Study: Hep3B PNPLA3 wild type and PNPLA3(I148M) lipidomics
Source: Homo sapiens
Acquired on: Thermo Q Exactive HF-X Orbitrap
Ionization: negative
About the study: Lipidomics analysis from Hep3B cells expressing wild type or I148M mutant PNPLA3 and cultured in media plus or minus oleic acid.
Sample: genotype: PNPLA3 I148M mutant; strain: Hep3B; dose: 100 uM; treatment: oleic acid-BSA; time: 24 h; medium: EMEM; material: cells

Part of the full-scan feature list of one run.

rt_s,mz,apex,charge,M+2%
329,1081.786,9.1e4,1,-
329,761.602,8.8e4,-,-
329,550.864,8.6e4,-,-
329,413.164,8.2e4,-,-
329,400.909,7.2e4,-,-
329,492.899,6.7e4,-,-
329,598.855,6.7e4,-,-
329,458.130,6.5e4,-,-
329,299.259,6.5e4,-,-
329,271.228,6.1e4,-,-
329,211.097,5.5e4,-,-
329,699.606,5.5e4,-,-
329,608.893,5.2e4,-,-
329,827.517,4.8e4,-,-
329,466.900,4.7e4,-,-
329,332.922,4.5e4,-,-
329,262.075,4.5e4,-,-
330,232.986,3.6e5,-,-
330,242.943,3.3e5,-,-
330,310.931,2.9e5,-,-
330,715.613,2.4e5,-,-
330,339.200,1.9e5,1,-
330,304.914,1.8e5,-,-
330,582.881,1.7e5,-,-
330,440.889,1.7e5,-,-
330,362.942,1.5e5,-,-
330,520.910,1.3e5,-,-
330,288.936,1.2e5,-,-
330,498.918,9.7e4,-,-
330,348.954,8.7e4,-,-
330,717.612,8.2e4,-,-
330,394.892,7.8e4,-,-
330,779.530,7.6e4,-,-
330,534.146,7.0e4,-,-
330,236.105,7.0e4,-,-
330,250.964,6.7e4,-,-
330,489.278,6.7e4,-,-
330,723.626,6.7e4,-,-
330,297.244,5.8e4,-,-
330,398.912,5.7e4,-,-
330,560.887,5.5e4,-,-
330,604.872,5.2e4,-,-
330,778.596,4.5e4,-,-
331,452.923,2.0e5,-,-
331,576.863,1.2e5,-,-
331,207.088,9.6e4,-,-
331,409.311,7.9e4,-,-
331,829.593,7.8e4,-,-
331,430.929,7.6e4,-,-
331,468.896,6.8e4,-,-
331,207.931,6.4e4,-,-
331,857.570,5.1e4,-,-
331,414.889,4.6e4,-,-
332,857.595,6.9e4,-,-
332,766.621,5.2e4,-,-
332,210.884,4.5e4,-,-
333,758.588,6.7e4,-,-
357,533.292,6.4e4,1,-
358,210.969,5.1e4,-,-
359,622.409,1.0e5,1,-
363,596.394,9.8e4,1,8
364,534.357,2.7e5,1,6
366,508.341,1.5e5,1,-
366,397.332,4.7e4,-,-
370,300.097,1.6e5,1,-
372,794.633,1.6e5,1,-
372,811.583,8.5e4,1,-
373,859.588,3.7e5,1,23
373,763.604,2.1e5,1,6
373,742.632,1.1e5,-,-
373,743.595,5.8e4,1,-
373,737.581,8.3e4,1,-
374,715.613,7.4e4,1,-
376,793.629,3.3e5,-,-
376,446.377,6.8e4,1,-
377,839.619,1.0e5,1,25
377,743.636,5.8e4,-,-
383,835.514,4.1e4,1,20
388,353.306,5.7e4,1,-
399,359.296,4.2e4,1,-
401,580.399,4.7e4,1,-
408,494.363,1.0e5,-,-
409,327.290,5.1e4,1,-
411,314.112,6.3e4,-,-
413,582.414,7.1e4,1,-
416,229.905,4.6e4,-,-
421,839.488,2.3e5,1,14
423,348.954,5.5e4,-,-
425,248.973,9.5e4,-,-
425,368.962,7.6e4,-,-
425,250.965,4.5e4,-,-
426,887.619,4.0e4,-,-
427,1043.051,5.7e4,-,-
428,815.488,1.4e5,1,22
428,316.948,1.3e5,-,-
428,446.906,1.3e5,-,-
428,214.422,8.0e4,-,-
428,821.661,4.2e4,-,-
428,430.929,4.1e4,-,-
429,839.619,3.4e5,1,58
429,735.582,3.1e5,1,48
429,283.264,2.2e5,1,-
429,249.964,2.0e5,-,-
429,232.986,1.6e5,-,-
429,293.176,1.6e5,1,-
429,742.632,1.5e5,1,-
429,378.918,1.3e5,-,-
429,294.950,1.2e5,1,-
429,715.613,1.2e5,1,33
429,514.893,1.2e5,-,-
429,520.910,1.1e5,-,-
429,473.283,1.1e5,1,-
429,743.595,1.0e5,1,-
429,409.311,9.8e4,1,-
429,383.190,9.7e4,1,-
429,582.880,7.4e4,-,-
429,207.088,7.2e4,-,-
429,481.333,7.0e4,1,-
429,300.975,6.7e4,-,-
429,1045.065,6.4e4,-,-
429,857.573,6.3e4,1,-
429,758.588,6.2e4,1,78
429,773.642,6.1e4,1,-
429,588.898,6.0e4,-,-
429,304.914,5.8e4,-,-
429,239.092,4.9e4,-,-
429,296.893,4.9e4,-,-
429,829.593,4.8e4,-,-
429,440.889,4.7e4,-,-
429,618.851,4.6e4,-,-
429,274.977,4.4e4,-,-
429,362.942,4.3e4,-,-
429,280.983,4.3e4,-,-
429,372.901,4.2e4,-,-
429,789.529,2.5e5,1,19
429,811.583,1.9e5,1,-
429,271.016,1.9e5,-,-
429,399.184,1.4e5,1,-
429,310.931,1.2e5,-,-
429,425.200,1.1e5,1,-
429,264.934,9.2e4,-,-
429,409.205,7.6e4,1,-
429,355.285,7.5e4,-,-
429,508.876,4.9e4,-,-
429,236.105,4.7e4,-,-
429,650.868,4.7e4,-,-
429,830.595,4.1e4,-,-
430,452.923,1.3e5,-,-
430,661.440,5.5e4,-,-
438,593.406,1.4e5,1,-
438,661.394,4.0e4,1,-
442,691.504,6.7e4,1,-
445,765.472,1.1e5,1,-
445,202.928,5.2e4,-,-
445,1123.037,4.4e4,-,-
446,803.198,7.6e4,1,49
446,223.028,4.9e4,-,-
449,214.419,5.0e4,-,-
450,841.628,9.0e4,1,-
450,862.594,4.1e4,-,-
450,933.491,1.8e5,1,24
450,795.636,8.2e4,-,-
450,1001.477,7.7e4,1,-
450,214.422,7.0e4,-,-
452,766.524,5.3e4,-,-
453,329.033,1.6e5,-,-
454,650.441,1.3e5,1,-
456,562.388,3.3e5,1,5
456,717.520,2.2e5,1,13
457,506.362,4.2e4,-,-
459,818.555,4.2e4,-,-
464,536.372,2.5e5,1,7
471,717.472,1.5e5,1,16
472,750.484,8.0e4,1,19
475,885.491,4.5e4,1,-
476,843.518,1.3e5,1,-
480,767.488,1.0e5,1,-
482,764.509,4.1e4,1,-
485,844.484,4.2e4,1,-
487,706.523,7.7e4,1,-
488,782.535,4.0e4,1,-
489,705.519,1.7e5,-,-
490,743.488,2.3e5,1,13
491,901.546,5.4e4,1,-
491,938.553,4.1e4,1,-
493,837.529,7.5e4,1,-
495,720.483,6.8e4,1,-
495,829.488,6.7e4,1,-
495,866.556,4.9e4,1,-
496,805.503,2.9e5,1,11
496,842.556,9.1e4,-,-
496,248.973,7.9e4,-,-
498,766.526,4.5e4,1,-
499,843.519,3.4e5,1,17
500,802.517,5.1e4,1,-
501,868.571,5.4e4,-,-
501,754.503,5.0e4,-,-
501,735.530,5.0e4,1,-
502,862.582,5.8e4,-,-
504,690.451,9.2e4,-,-
505,763.561,1.2e5,1,16
505,856.507,8.9e4,-,-
505,861.490,4.6e4,-,-
506,820.571,9.0e4,1,-
506,1082.649,4.9e4,1,-
509,1269.732,1.0e5,1,-
510,780.519,9.6e4,1,-
510,520.377,2.1e5,1,-
510,731.535,1.0e5,-,-
511,691.456,9.6e4,1,-
511,731.489,7.6e4,1,-
511,804.519,6.0e4,1,-
512,855.503,2.0e5,1,15
512,797.518,1.9e5,-,-
513,355.322,6.7e4,1,-
513,314.112,5.9e4,-,-
514,1040.638,2.2e5,1,26
514,764.499,1.5e5,1,-
514,920.596,1.2e5,1,20
514,492.383,4.5e4,-,-
515,732.539,4.1e4,-,-
517,761.546,3.0e5,1,-
518,446.377,4.1e5,1,7
519,805.488,1.9e5,1,-
519,708.461,1.3e5,1,-
520,550.388,4.1e4,-,-
521,1370.781,7.2e4,1,46
522,743.488,2.4e5,1,-
522,869.534,2.3e5,1,-
522,522.394,7.2e4,1,-
523,693.472,4.9e4,-,-
524,212.910,2.5e5,-,-
524,717.472,1.6e5,1,-
524,300.097,1.6e5,-,-
524,816.565,1.1e5,-,-
524,901.545,1.0e5,1,-
524,348.954,5.9e4,-,-
524,846.535,4.3e4,-,-
525,594.435,9.3e4,-,-
525,757.503,9.1e4,-,-
525,236.930,7.6e4,-,-
525,842.556,7.2e4,-,-
525,229.905,6.9e4,-,-
526,610.446,1.6e5,1,-
526,232.986,1.5e5,-,-
526,248.972,1.3e5,-,-
526,216.879,7.9e4,-,-
526,872.544,6.4e4,-,-
526,218.878,5.2e4,-,-
526,212.881,4.3e4,-,-
526,204.970,4.2e4,-,-
527,384.935,3.1e5,1,-
527,1167.701,2.6e5,1,-
527,666.451,1.8e5,1,-
527,242.994,7.2e4,-,-
527,210.969,5.7e4,-,-
527,383.353,5.2e4,-,-
527,762.508,4.1e4,-,-
528,861.490,6.1e4,-,-
529,815.562,1.9e5,-,-
529,718.575,1.8e5,1,-
529,219.878,9.9e4,-,-
529,890.517,8.1e4,-,-
529,784.493,7.4e4,-,-
529,297.059,4.8e4,-,-
529,730.467,4.3e4,-,-
530,825.539,8.3e4,-,-
530,275.076,7.1e4,-,-
530,866.556,6.4e4,-,-
530,234.929,4.8e4,-,-
530,831.507,4.2e4,-,-
530,271.016,3.2e5,-,-
530,224.880,5.9e4,-,-
530,221.878,5.4e4,-,-
530,406.184,4.7e4,-,-
530,227.092,4.5e4,-,-
531,220.877,1.1e5,-,-
531,660.430,4.6e4,-,-
531,401.083,4.5e4,-,-
532,737.581,1.1e5,-,-
532,264.934,7.3e4,-,-
532,337.311,7.0e4,-,-
532,288.140,6.5e4,-,-
532,898.563,6.2e4,-,-
532,409.311,5.6e4,-,-
532,202.928,5.3e4,-,-
532,211.097,4.2e4,-,-
534,249.964,2.5e5,-,-
534,1091.468,1.2e5,-,-
534,742.632,1.0e5,1,-
535,749.602,3.8e5,1,-
535,214.417,2.4e5,-,-
535,407.169,1.7e5,-,-
535,1017.463,1.7e5,-,-
535,794.553,1.2e5,-,-
535,221.154,9.1e4,-,-
535,842.631,8.1e4,-,-
536,212.979,3.4e5,-,-
536,839.619,2.4e5,-,-
536,1023.480,1.8e5,1,-
536,949.474,1.5e5,1,-
536,830.595,1.2e5,-,-
536,1085.451,9.7e4,-,-
536,204.885,8.9e4,-,-
536,313.239,8.3e4,-,-
536,239.092,5.9e4,-,-
537,293.176,3.8e5,1,-
537,473.283,2.7e5,1,-
537,1640.042,2.3e5,1,71
537,727.600,1.6e5,1,-
537,895.549,1.2e5,1,-
537,455.410,1.0e5,-,-
537,236.105,9.3e4,-,-
537,791.613,8.3e4,-,-
537,1092.473,6.9e4,-,-
537,285.207,5.9e4,-,-
537,230.986,4.3e4,-,-
538,681.616,3.1e5,1,-
538,552.463,3.0e5,1,-
538,811.583,2.9e5,1,-
538,244.985,2.0e5,-,-
538,743.595,1.9e5,1,-
538,481.332,1.8e5,-,-
538,1494.055,1.6e5,1,-
538,812.727,1.6e5,-,-
538,453.431,1.3e5,-,-
538,204.879,1.0e5,-,-
538,1153.438,1.0e5,-,-
538,826.398,1.0e5,-,-
538,302.829,7.9e4,-,-
538,933.499,6.8e4,-,-
538,315.254,6.6e4,-,-
538,205.131,5.9e4,-,-
538,1001.487,5.9e4,-,-
538,359.071,5.8e4,-,-
538,387.103,4.6e4,-,-
539,787.522,2.8e5,1,23
539,829.592,1.9e5,-,-
539,841.627,1.9e5,-,-
539,796.591,1.8e5,1,-
539,840.621,1.7e5,-,-
539,214.414,1.6e5,-,-
539,819.100,1.2e5,-,-
539,383.353,6.7e4,-,-
539,595.325,6.0e4,-,-
540,780.482,3.7e5,1,-
540,737.580,6.4e4,-,-
540,224.880,5.5e4,-,-
540,890.516,5.0e4,-,-
541,956.559,1.0e5,1,-
542,310.931,7.3e4,-,-
542,800.538,6.1e4,-,-
543,1354.784,2.2e5,1,30
543,720.494,1.4e5,1,-
543,218.878,5.1e4,-,-
543,368.962,4.6e4,-,-
543,229.906,4.5e4,-,-
544,378.918,6.3e4,-,-
544,316.948,5.9e4,-,-
544,275.076,5.6e4,-,-
544,758.542,5.6e4,-,-
545,718.574,9.6e4,-,-
545,691.556,5.6e4,-,-
545,221.879,5.2e4,-,-
545,520.910,5.0e4,-,-
545,348.954,4.7e4,-,-
547,771.578,1.4e5,1,-
547,222.878,1.3e5,-,-
547,881.477,8.5e4,-,-
547,834.511,4.5e4,-,-
548,869.519,1.9e5,1,-
548,816.567,5.2e4,-,-
548,805.524,4.2e4,-,-
549,760.489,2.4e5,-,-
549,228.994,4.6e4,-,-
549,745.426,4.2e4,-,-
551,662.476,1.4e5,1,-
551,790.485,1.3e5,1,-
551,1143.646,7.9e4,-,-
551,682.619,6.2e4,-,-
551,820.567,4.9e4,-,-
551,845.534,3.9e5,1,16
551,704.466,1.6e5,1,-
551,792.540,7.9e4,-,-
551,767.487,7.1e4,-,-
551,775.618,5.8e4,-,-
551,858.475,4.7e4,-,-
551,745.934,4.5e4,-,-
552,701.584,3.6e5,1,17
552,749.599,1.8e5,1,-
552,1011.483,5.6e4,-,-
552,226.966,4.5e4,-,-
552,796.634,4.4e4,-,-
552,882.481,4.2e4,-,-
553,813.491,2.7e5,1,-
553,875.508,1.1e5,1,-
553,681.615,9.4e4,-,-
553,233.930,7.1e4,-,-
553,842.555,5.3e4,-,-
553,875.462,5.3e4,-,-
